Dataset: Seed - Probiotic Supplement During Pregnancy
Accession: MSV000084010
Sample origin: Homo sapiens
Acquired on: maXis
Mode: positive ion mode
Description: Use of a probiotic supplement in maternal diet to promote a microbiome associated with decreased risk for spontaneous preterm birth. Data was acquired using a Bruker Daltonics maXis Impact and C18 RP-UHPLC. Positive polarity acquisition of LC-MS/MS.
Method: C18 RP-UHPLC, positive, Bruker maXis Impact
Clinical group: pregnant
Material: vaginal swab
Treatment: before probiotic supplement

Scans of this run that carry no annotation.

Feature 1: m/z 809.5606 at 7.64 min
  (809.5618, 1000)

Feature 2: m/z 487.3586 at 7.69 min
  (485.3432, 50)
  (487.3629, 1000)

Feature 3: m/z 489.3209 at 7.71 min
  (469.3277, 104)
  (487.2845, 52)
  (487.3582, 1000)
  (489.3170, 332)

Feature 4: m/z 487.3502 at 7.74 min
  (137.1277, 72)
  (149.1312, 57)
  (345.2069, 82)
  (353.2824, 97)
  (381.3111, 106)
  (423.3325, 252)
  (424.3227, 69)
  (469.3311, 1000)
  (470.3338, 412)
  (471.3402, 96)
  (485.3276, 101)

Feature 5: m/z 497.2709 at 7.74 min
  (497.2723, 1000)

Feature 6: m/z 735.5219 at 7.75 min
  (735.5247, 1000)

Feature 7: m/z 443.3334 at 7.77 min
  (443.3332, 1000)

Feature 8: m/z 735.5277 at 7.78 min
  (615.4199, 51)
  (733.5001, 23)
  (735.5222, 1000)

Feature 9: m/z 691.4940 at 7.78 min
  (689.4871, 28)
  (691.4968, 1000)

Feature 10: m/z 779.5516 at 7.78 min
  (776.5155, 19)
  (779.5488, 1000)

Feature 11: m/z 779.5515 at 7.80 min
  (776.5311, 25)
  (779.5499, 1000)

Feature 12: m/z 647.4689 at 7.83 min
  (645.4546, 16)
  (647.4721, 1000)
